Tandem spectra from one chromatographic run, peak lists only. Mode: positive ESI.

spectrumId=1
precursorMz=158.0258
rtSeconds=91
Ion m/z	Int.
98.048	6.2
106.990	10.5
113.966	8.3
114.036	5.8
125.002	11.7
132.057	8.9
134.983	13.2
140.018	11.4
141.959	9.8
158.026	100.0

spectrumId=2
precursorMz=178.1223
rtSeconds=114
Ion m/z	Int.
91.054	5.2
119.047	16.5
131.004	17.5
132.002	4.2
135.104	8.6
159.938	5.9
178.125	100.0

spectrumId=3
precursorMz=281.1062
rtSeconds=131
Ion m/z	Int.
116.068	15.8
117.072	9.6
123.077	47.8
136.081	18.3
139.113	9.3
144.099	10.6
152.106	9.6
163.077	10.2
164.943	7.8
174.059	7.8
176.067	8.4
191.065	8.1
199.181	10.9
220.068	12.7
251.052	9.3
251.907	7.8
274.159	10.9
281.103	100.0

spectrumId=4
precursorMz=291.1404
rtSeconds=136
Ion m/z	Int.
114.056	6.6
121.062	6.8
129.068	6.3
158.059	5.5
158.115	6.3
170.010	5.8
173.005	7.9
173.070	10.2
177.081	6.3
179.083	5.5
189.078	6.3
245.147	6.3
274.065	6.3
277.106	6.0
289.081	8.9
289.148	8.4
289.180	11.8
291.140	100.0

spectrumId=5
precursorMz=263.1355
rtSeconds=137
Ion m/z	Int.
261.131	100.0
263.136	15.6

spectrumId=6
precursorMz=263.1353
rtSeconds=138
Ion m/z	Int.
261.131	100.0
263.135	23.9

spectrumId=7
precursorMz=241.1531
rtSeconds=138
Ion m/z	Int.
89.059	100.0
90.063	58.4
91.066	5.1
107.073	6.2
133.082	49.0
134.089	77.4
147.095	4.4
151.095	21.0
152.097	11.8
153.100	5.1
177.112	8.0
178.112	23.4
179.122	7.2
196.122	7.2
213.051	5.3
224.096	6.2
239.148	13.3
241.150	16.1

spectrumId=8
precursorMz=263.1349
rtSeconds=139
Ion m/z	Int.
261.131	100.0
263.135	27.1

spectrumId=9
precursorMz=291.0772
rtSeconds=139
Ion m/z	Int.
123.028	6.4
133.018	13.3
137.016	6.5
143.088	6.5
146.072	5.8
157.077	5.8
167.023	6.5
177.048	12.7
181.039	7.3
189.039	7.1
194.971	7.5
221.074	12.1
231.086	14.5
249.192	5.8
271.108	9.2
272.110	9.6
275.123	8.5
289.087	100.0

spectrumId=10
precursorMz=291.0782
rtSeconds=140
Ion m/z	Int.
93.013	6.1
107.052	5.5
122.036	6.7
132.047	5.7
133.015	8.4
138.081	6.5
145.012	5.7
145.075	5.1
153.061	6.3
173.060	5.3
199.024	6.3
226.106	5.7
231.084	11.6
247.104	5.3
274.111	4.8
279.040	5.9
289.022	6.3
289.086	100.0

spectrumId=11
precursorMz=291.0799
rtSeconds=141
Ion m/z	Int.
111.043	5.7
115.005	8.5
161.058	8.2
174.007	8.5
187.862	9.3
189.034	6.4
195.050	6.2
210.085	7.2
210.119	7.0
210.991	5.7
212.067	8.8
221.075	13.9
231.082	13.1
244.170	6.2
252.093	7.7
263.025	5.9
273.094	7.0
289.092	100.0

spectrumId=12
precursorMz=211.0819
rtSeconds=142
Ion m/z	Int.
86.057	3.1
109.097	2.8
110.096	2.4
118.051	3.3
126.067	10.3
151.140	2.5
154.061	2.3
155.027	2.7
156.121	3.5
165.062	2.8
181.943	2.0
195.122	3.2
196.056	7.1
209.202	1.7
211.080	100.0

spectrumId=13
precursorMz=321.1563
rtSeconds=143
Ion m/z	Int.
135.090	1.4
284.137	1.3
303.140	44.3
304.146	4.8
305.153	1.5
306.180	1.8
319.119	3.9
319.144	3.7
321.152	100.0

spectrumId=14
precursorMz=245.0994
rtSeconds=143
Ion m/z	Int.
173.955	4.9
174.052	4.9
188.021	4.2
201.049	6.8
201.142	4.5
203.033	10.6
216.032	5.1
224.005	4.0
228.040	4.0
228.119	4.2
245.101	100.0

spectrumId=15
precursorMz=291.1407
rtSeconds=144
Ion m/z	Int.
95.085	4.7
98.974	6.5
114.051	7.1
119.060	4.9
119.085	6.2
129.067	5.1
143.050	4.9
153.103	9.4
189.056	4.5
211.076	5.1
212.883	5.6
246.013	4.5
259.115	14.7
273.888	5.3
276.754	5.3
285.067	4.7
289.098	7.6
291.141	100.0

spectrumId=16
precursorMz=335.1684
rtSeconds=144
Ion m/z	Int.
81.033	8.1
129.095	7.7
174.112	11.1
182.832	9.0
231.087	10.8
256.039	15.2
257.100	10.2
259.128	8.4
269.121	8.7
271.983	8.1
282.168	11.1
287.056	10.2
298.103	9.0
298.158	10.5
313.041	9.6
317.136	9.9
333.111	24.5
335.164	100.0

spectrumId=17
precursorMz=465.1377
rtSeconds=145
Ion m/z	Int.
85.052	4.0
183.091	3.5
205.188	4.6
215.139	3.8
260.020	4.0
260.080	4.4
265.108	3.6
283.096	4.3
283.181	3.3
287.151	4.8
327.094	3.6
347.215	3.5
383.276	3.6
390.135	6.8
408.150	4.3
414.038	3.8
449.184	4.0
465.136	100.0

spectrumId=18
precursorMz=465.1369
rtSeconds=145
Ion m/z	Int.
93.071	4.4
133.086	2.6
151.032	2.9
200.954	2.7
215.082	3.4
239.089	3.8
240.147	2.6
290.096	3.2
360.054	4.4
381.137	3.5
388.015	2.9
416.020	3.1
435.805	2.7
443.272	3.3
444.254	2.8
462.279	2.6
463.132	2.6
465.138	100.0

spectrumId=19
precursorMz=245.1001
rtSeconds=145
Ion m/z	Int.
85.024	2.7
86.095	3.3
125.017	3.5
132.049	3.0
139.037	4.9
144.081	3.2
151.074	5.1
161.079	4.0
181.017	3.5
187.097	17.4
216.028	4.8
220.874	4.3
222.004	4.3
224.898	3.3
225.959	3.8
227.101	4.3
228.207	3.3
245.098	100.0

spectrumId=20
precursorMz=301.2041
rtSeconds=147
Ion m/z	Int.
89.059	21.5
133.085	24.5
177.111	11.4
283.174	100.0
284.177	11.7

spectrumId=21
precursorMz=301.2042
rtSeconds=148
Ion m/z	Int.
89.059	24.8
133.085	23.4
177.112	12.3
283.174	100.0
284.177	12.1

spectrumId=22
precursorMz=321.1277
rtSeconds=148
Ion m/z	Int.
261.130	6.0
319.135	100.0
321.131	12.6

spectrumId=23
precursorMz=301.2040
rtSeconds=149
Ion m/z	Int.
89.059	24.4
133.085	24.3
177.111	12.2
283.174	100.0
284.177	13.1

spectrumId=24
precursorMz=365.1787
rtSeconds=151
Ion m/z	Int.
166.021	4.9
189.043	4.0
216.115	4.0
222.029	4.5
233.068	7.0
269.093	5.1
343.056	4.8
343.081	4.0
344.670	4.2
347.167	33.4
348.033	5.5
348.094	4.9
348.201	5.4
349.099	5.5
350.176	4.2
363.161	14.5
363.257	4.2
365.180	100.0

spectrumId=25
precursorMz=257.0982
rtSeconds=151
Ion m/z	Int.
121.103	10.2
125.032	8.0
133.084	8.3
141.023	6.5
145.055	10.8
150.021	12.7
157.078	7.7
184.984	6.8
186.991	7.7
193.029	8.3
197.097	7.4
197.136	7.1
202.057	6.8
239.096	8.6
239.146	13.9
241.147	6.8
252.883	6.8
257.098	100.0

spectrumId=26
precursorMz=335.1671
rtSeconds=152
Ion m/z	Int.
97.064	4.1
98.061	3.7
132.080	4.2
163.095	6.3
195.119	4.7
203.038	3.7
217.133	4.4
224.050	4.2
275.111	6.3
276.015	4.4
276.114	4.7
278.079	4.1
303.140	23.1
304.162	6.4
318.152	5.3
333.115	71.3
333.156	8.5
335.167	100.0

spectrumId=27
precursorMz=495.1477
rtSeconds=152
Ion m/z	Int.
129.052	6.2
184.037	6.2
239.086	9.9
247.091	8.5
252.088	8.5
321.238	8.8
331.035	6.9
332.139	6.0
375.194	7.4
376.216	7.1
384.186	6.9
425.151	6.0
476.665	8.8
486.755	7.1
488.953	6.9
492.279	6.9
493.172	9.0
495.147	100.0

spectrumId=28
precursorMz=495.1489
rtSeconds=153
Ion m/z	Int.
169.066	5.7
177.046	3.7
189.015	3.4
229.092	3.8
231.037	4.2
233.080	4.3
239.075	3.6
245.022	5.1
247.047	3.4
280.209	3.6
359.110	5.5
363.059	4.6
375.202	3.8
376.193	5.5
479.204	3.7
492.225	3.8
493.176	14.7
495.148	100.0

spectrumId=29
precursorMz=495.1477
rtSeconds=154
Ion m/z	Int.
219.888	6.1
239.086	10.3
243.126	4.7
260.186	5.2
263.892	6.8
272.109	4.5
274.925	4.9
287.155	8.3
319.956	6.8
370.170	4.5
375.206	20.0
411.240	6.3
466.966	4.5
479.187	7.0
479.227	4.5
493.185	9.0
493.226	8.3
495.147	100.0

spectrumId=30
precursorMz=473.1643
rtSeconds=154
Ion m/z	Int.
116.076	8.8
172.072	13.1
188.060	7.8
247.060	7.8
272.020	7.8
290.104	7.8
297.150	8.6
299.163	9.6
314.939	10.4
323.175	9.6
368.968	14.2
393.214	100.0
394.222	7.8
411.405	8.8
426.147	8.8
428.941	8.0
451.008	9.4
470.701	8.6

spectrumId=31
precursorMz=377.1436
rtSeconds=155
Ion m/z	Int.
105.044	3.7
157.059	5.1
183.071	4.8
183.110	4.3
223.099	6.5
226.031	11.1
231.101	4.9
232.084	3.7
246.035	3.4
274.086	4.2
275.109	7.6
280.077	4.3
289.101	3.7
339.224	3.7
355.096	4.3
359.144	6.3
375.249	3.6
377.139	100.0

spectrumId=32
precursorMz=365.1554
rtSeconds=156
Ion m/z	Int.
207.053	2.3
363.162	62.1
365.157	100.0

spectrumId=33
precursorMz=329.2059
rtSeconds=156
Ion m/z	Int.
89.059	99.6
90.063	6.8
133.085	100.0
134.089	9.1
177.112	38.1
178.115	5.8
221.136	7.2
239.149	5.9
283.174	7.7
327.200	89.6
329.207	3.3

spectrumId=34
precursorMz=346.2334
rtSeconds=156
Ion m/z	Int.
89.059	44.5
90.063	3.4
133.085	46.1
134.089	5.2
177.111	19.7
183.076	3.8
221.137	4.7
239.148	4.1
327.201	100.0
328.204	29.9
329.205	5.6
344.228	5.9

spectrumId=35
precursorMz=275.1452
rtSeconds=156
Ion m/z	Int.
156.103	32.7
157.135	45.5
160.085	76.4
174.069	34.5
189.049	78.2
203.052	32.7
214.102	40.0
215.055	49.1
216.099	76.4
218.047	54.5
224.186	41.8
231.117	41.8
238.132	38.2
246.056	38.2
251.074	61.8
253.947	41.8
257.015	43.6
258.170	100.0

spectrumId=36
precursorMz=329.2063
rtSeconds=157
Ion m/z	Int.
89.059	87.3
90.062	4.7
133.085	100.0
134.089	10.9
177.111	42.5
178.114	5.4
221.137	8.0
239.147	6.6
283.174	10.2
327.200	90.5
329.205	5.0

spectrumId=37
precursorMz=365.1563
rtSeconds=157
Ion m/z	Int.
305.156	14.2
363.162	100.0
365.159	13.2

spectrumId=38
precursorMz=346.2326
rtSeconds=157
Ion m/z	Int.
89.059	47.8
133.085	44.2
134.089	4.7
177.111	22.2
183.077	4.2
221.137	3.9
283.175	3.1
327.201	100.0
328.204	28.2
329.207	5.2
344.227	4.5

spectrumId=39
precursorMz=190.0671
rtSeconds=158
Ion m/z	Int.
100.989	2.1
108.033	1.4
113.036	2.2
115.007	1.4
117.039	2.0
119.070	1.7
126.044	6.6
131.023	1.5
139.052	16.4
146.014	1.4
148.058	6.9
152.058	3.4
161.063	32.2
163.027	2.7
164.032	1.6
168.052	1.8
177.042	3.0
190.067	100.0

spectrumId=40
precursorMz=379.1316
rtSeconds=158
Ion m/z	Int.
145.016	7.3
163.029	3.8
221.067	5.0
233.072	3.7
251.082	3.1
277.096	5.4
319.136	21.4
320.141	5.4
377.140	100.0
379.134	88.1

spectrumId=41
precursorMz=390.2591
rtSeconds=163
Ion m/z	Int.
89.059	32.2
133.085	35.0
177.111	17.8
205.090	4.9
221.137	5.0
327.200	3.1
371.227	100.0
372.231	21.1
373.232	4.2
388.254	15.9

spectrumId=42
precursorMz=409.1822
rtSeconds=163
Ion m/z	Int.
205.086	2.2
407.189	59.6
409.182	100.0

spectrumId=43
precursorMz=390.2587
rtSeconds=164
Ion m/z	Int.
89.059	37.5
133.085	36.9
177.111	18.1
205.091	4.7
221.138	5.5
327.201	3.8
371.227	100.0
372.230	20.1
373.232	4.7
388.253	16.0

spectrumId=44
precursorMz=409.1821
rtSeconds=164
Ion m/z	Int.
349.183	10.2
407.189	100.0
409.184	23.8

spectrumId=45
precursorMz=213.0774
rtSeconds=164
Ion m/z	Int.
89.061	14.6
116.962	10.9
139.052	15.8
147.036	44.9
148.051	8.4
152.059	13.8
159.980	8.1
160.045	14.1
161.063	63.7
169.058	8.9
174.078	17.0
183.076	100.0
190.070	9.1
191.063	21.5
204.063	14.8
205.014	16.3
208.030	12.3
213.079	91.6

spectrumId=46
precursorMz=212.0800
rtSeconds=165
Ion m/z	Int.
126.042	3.7
138.030	3.1
139.051	11.3
145.017	3.3
146.045	2.5
152.062	4.0
161.063	17.1
163.022	3.1
163.057	2.5
168.988	2.5
170.950	3.4
174.070	3.9
178.995	3.1
183.076	38.5
190.073	2.5
205.016	4.4
207.054	5.5
212.080	100.0

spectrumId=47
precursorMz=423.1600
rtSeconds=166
Ion m/z	Int.
363.161	13.5
421.169	100.0
423.161	36.6

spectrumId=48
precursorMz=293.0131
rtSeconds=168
Ion m/z	Int.
95.010	4.3
96.947	5.9
98.097	5.0
136.012	3.4
179.000	3.4
187.087	3.8
193.140	18.0
202.106	10.4
224.110	4.5
228.863	3.4
231.105	5.2
237.148	3.4
241.036	4.3
245.114	4.9
266.070	3.6
291.074	4.7
291.169	9.2
293.012	100.0

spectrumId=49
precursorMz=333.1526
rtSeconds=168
Ion m/z	Int.
84.082	5.4
107.046	5.1
176.085	6.5
177.053	5.4
186.149	7.2
196.974	6.3
208.170	6.3
211.055	6.3
224.119	5.6
268.114	5.4
271.038	9.2
273.057	5.4
281.075	5.6
293.023	13.6
299.011	6.0
314.877	6.0
315.117	6.0
333.154	100.0

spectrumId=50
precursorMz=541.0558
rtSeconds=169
Ion m/z	Int.
156.011	36.8
271.031	100.0
272.034	12.5
273.028	8.5

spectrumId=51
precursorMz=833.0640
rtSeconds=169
Ion m/z	Int.
293.013	100.0
294.017	13.9
295.010	5.5
563.040	15.6
564.044	4.9
565.032	3.6

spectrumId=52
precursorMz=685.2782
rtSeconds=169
Ion m/z	Int.
89.059	20.3
133.085	21.9
156.010	9.4
177.112	10.7
271.030	11.5
415.253	100.0
416.256	22.5

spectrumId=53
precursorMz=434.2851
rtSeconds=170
Ion m/z	Int.
89.059	34.1
133.085	38.0
177.112	19.9
221.137	6.7
227.103	4.0
265.163	3.3
327.200	3.3
371.226	3.8
415.253	100.0
416.257	20.2
417.259	4.6
432.280	31.6

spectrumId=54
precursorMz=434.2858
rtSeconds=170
Ion m/z	Int.
89.059	32.4
133.085	36.7
177.111	20.8
221.137	7.8
227.104	4.7
265.163	3.2
371.226	3.9
415.254	100.0
416.257	19.8
417.259	4.7
432.280	30.4

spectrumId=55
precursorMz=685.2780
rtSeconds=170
Ion m/z	Int.
89.059	17.5
133.085	19.1
156.012	7.5
177.112	12.3
221.137	5.1
271.029	6.6
415.254	100.0
416.255	19.9

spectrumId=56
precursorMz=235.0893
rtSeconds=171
Ion m/z	Int.
89.057	10.1
91.109	10.3
116.965	9.2
147.039	28.3
160.043	25.9
161.063	22.6
178.995	10.8
180.009	7.9
182.055	20.0
183.080	14.3
204.072	14.7
205.015	31.2
213.072	8.3
217.092	13.4
218.084	9.4
221.065	10.3
223.014	6.8
235.091	100.0

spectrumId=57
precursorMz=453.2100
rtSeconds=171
Ion m/z	Int.
393.209	12.7
451.215	100.0
453.213	13.9

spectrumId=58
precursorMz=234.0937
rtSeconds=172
Ion m/z	Int.
131.088	5.2
138.033	8.2
139.051	20.8
151.031	5.2
152.052	7.4
159.044	8.6
161.064	38.0
162.993	6.2
173.133	6.0
174.070	9.4
178.998	7.5
183.076	13.2
196.091	5.4
204.077	5.2
205.016	9.1
205.092	34.0
222.055	6.5
234.093	100.0

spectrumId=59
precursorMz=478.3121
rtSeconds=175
Ion m/z	Int.
89.059	33.2
133.085	36.1
177.111	22.4
221.138	8.3
265.163	3.5
459.280	100.0
460.284	24.3
461.284	6.1
476.306	58.6
478.312	3.3

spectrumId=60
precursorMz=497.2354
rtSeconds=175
Ion m/z	Int.
495.240	70.0
497.236	100.0

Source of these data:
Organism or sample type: Homo sapiens
Instrument: maXis
Preparation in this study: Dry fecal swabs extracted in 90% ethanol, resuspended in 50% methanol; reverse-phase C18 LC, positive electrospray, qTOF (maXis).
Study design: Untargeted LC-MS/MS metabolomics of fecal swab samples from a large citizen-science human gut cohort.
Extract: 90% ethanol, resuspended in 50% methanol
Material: feces
Clinical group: unhealthy (not otherwise specified)
Dataset: AmericanGut3K dataset
Keywords: Fecal
MassIVE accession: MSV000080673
